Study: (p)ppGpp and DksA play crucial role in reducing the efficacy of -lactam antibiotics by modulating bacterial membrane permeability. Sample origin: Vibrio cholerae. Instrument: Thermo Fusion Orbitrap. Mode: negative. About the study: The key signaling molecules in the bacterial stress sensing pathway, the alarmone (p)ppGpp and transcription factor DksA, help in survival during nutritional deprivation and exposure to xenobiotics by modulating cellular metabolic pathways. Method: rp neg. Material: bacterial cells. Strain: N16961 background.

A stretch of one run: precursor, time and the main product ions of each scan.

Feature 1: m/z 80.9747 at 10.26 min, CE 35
data = [(50.362, 86), (53.167, 99), (60.160, 100), (75.920, 92), (78.328, 85)]

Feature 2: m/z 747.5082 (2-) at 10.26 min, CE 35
data = [(152.996, 12), (253.217, 74), (254.221, 54), (255.223, 11), (255.234, 9), (265.148, 4), (281.249, 49), (282.252, 24), (283.253, 7), (747.511, 100)]

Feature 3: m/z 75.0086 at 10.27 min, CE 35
data = [(52.123, 27), (59.820, 27), (62.847, 26), (75.008, 100)]

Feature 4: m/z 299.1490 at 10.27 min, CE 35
data = [(62.993, 3), (80.096, 2), (168.900, 2), (183.012, 11), (184.015, 14), (185.008, 51), (185.016, 9), (186.015, 5), (199.023, 3), (299.146, 100)]

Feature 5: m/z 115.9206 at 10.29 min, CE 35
data = [(54.964, 10), (56.598, 9), (61.107, 11), (70.350, 9), (71.815, 9), (81.822, 9), (86.658, 10), (99.925, 100), (101.805, 10), (115.920, 74)]

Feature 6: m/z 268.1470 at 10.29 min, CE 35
data = [(60.068, 1), (81.953, 2), (96.960, 10), (97.959, 1), (98.956, 100), (98.964, 23), (99.959, 1), (100.960, 1), (119.953, 1), (268.146, 60)]

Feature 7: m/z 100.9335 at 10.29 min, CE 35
data = [(52.096, 100), (89.164, 81)]

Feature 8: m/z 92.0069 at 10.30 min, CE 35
data = [(52.163, 95), (60.817, 79), (61.889, 85), (65.855, 79), (68.418, 91), (73.879, 82), (74.503, 100), (86.772, 77)]

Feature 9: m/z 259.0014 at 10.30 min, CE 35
data = [(64.027, 15), (93.118, 18), (100.016, 17), (102.948, 45), (118.942, 18), (146.938, 34), (154.993, 100), (174.999, 57), (189.920, 16)]

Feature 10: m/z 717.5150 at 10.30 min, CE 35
data = [(152.996, 7), (253.217, 100), (254.221, 31), (255.222, 10), (255.233, 11), (256.238, 8), (281.249, 30), (282.252, 22), (283.255, 5), (717.525, 14)]

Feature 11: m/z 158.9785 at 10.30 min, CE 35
data = [(68.995, 22), (89.898, 12), (89.971, 10), (102.989, 100), (105.949, 9), (112.985, 12), (120.993, 10), (130.983, 73), (147.867, 10)]

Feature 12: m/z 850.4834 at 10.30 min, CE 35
data = [(78.959, 2), (112.985, 3), (140.012, 3), (253.217, 100), (265.147, 4), (281.249, 36), (450.365, 2), (714.508, 49), (731.031, 2), (782.495, 11)]

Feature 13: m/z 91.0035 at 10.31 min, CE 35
data = [(55.972, 94), (57.953, 87), (59.950, 100), (67.471, 87), (78.227, 82)]

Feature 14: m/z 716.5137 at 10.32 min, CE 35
data = [(78.959, 6), (140.012, 7), (253.217, 100), (254.221, 83), (255.222, 16), (255.233, 23), (281.249, 67), (282.252, 32), (283.255, 12), (716.516, 43)]

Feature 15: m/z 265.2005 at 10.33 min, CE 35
data = [(79.957, 2), (96.960, 100)]

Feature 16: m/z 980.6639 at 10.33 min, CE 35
data = [(96.960, 18), (265.148, 100), (266.151, 2), (297.153, 1)]

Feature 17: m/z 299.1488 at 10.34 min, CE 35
data = [(119.050, 2), (172.000, 2), (183.012, 10), (184.015, 18), (185.008, 69), (185.017, 12), (186.015, 2), (199.023, 1), (253.253, 2), (299.149, 100)]

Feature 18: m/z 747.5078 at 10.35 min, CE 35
data = [(78.959, 7), (152.996, 20), (253.217, 98), (254.221, 71), (255.223, 15), (255.234, 13), (281.249, 66), (282.252, 30), (283.255, 9), (747.511, 100)]

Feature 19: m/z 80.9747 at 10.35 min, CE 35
data = [(50.360, 87), (68.843, 93), (72.711, 97), (75.907, 90), (77.332, 100), (77.688, 93)]

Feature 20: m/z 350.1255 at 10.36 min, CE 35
data = [(50.947, 8), (61.988, 16), (96.960, 50), (133.904, 8), (147.054, 8), (208.824, 10), (265.148, 100), (266.985, 12), (306.234, 9), (321.926, 12)]

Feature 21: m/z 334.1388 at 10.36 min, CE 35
data = [(50.907, 12), (52.081, 11), (96.960, 63), (128.040, 11), (147.175, 12), (153.924, 11), (183.177, 11), (235.884, 11), (265.148, 30), (266.151, 100)]

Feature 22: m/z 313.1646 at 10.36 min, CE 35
data = [(75.008, 9), (94.878, 5), (109.009, 5), (149.988, 5), (183.012, 12), (184.015, 14), (185.008, 64), (185.016, 10), (186.015, 8), (313.161, 100)]

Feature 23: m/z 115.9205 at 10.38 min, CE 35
data = [(56.954, 8), (99.088, 10), (99.926, 100), (115.921, 72)]

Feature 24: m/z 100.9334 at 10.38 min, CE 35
data = [(50.475, 96), (51.428, 95), (53.943, 100), (72.200, 95), (72.704, 89), (97.484, 91)]

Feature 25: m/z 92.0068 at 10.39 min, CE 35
data = [(51.351, 100), (54.179, 90), (56.421, 88), (59.694, 85), (72.756, 89), (80.564, 78), (83.507, 90)]

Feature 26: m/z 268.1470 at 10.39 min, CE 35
data = [(58.969, 9), (87.085, 8), (98.956, 100), (98.964, 22), (110.949, 11), (178.000, 10), (268.146, 62)]

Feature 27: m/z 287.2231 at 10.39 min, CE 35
data = [(58.971, 35), (90.105, 34), (116.995, 58), (123.847, 38), (142.915, 38), (149.991, 54), (149.999, 42), (150.044, 38), (182.988, 100), (287.223, 57)]

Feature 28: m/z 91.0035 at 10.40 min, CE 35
data = [(52.321, 81), (53.711, 82), (54.351, 89), (56.463, 73), (58.361, 76), (60.275, 82), (61.911, 81), (69.031, 100), (71.185, 73), (80.598, 82)]

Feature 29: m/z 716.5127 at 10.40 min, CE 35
data = [(78.959, 7), (140.012, 8), (253.217, 100), (254.221, 85), (255.221, 10), (255.235, 53), (281.248, 100), (282.252, 34), (283.255, 12), (716.517, 62)]

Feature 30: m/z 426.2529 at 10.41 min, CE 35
data = [(52.073, 4), (52.075, 4), (78.959, 4), (137.162, 4), (227.202, 87), (228.205, 100), (229.208, 80), (297.153, 21), (378.418, 4), (426.253, 11)]
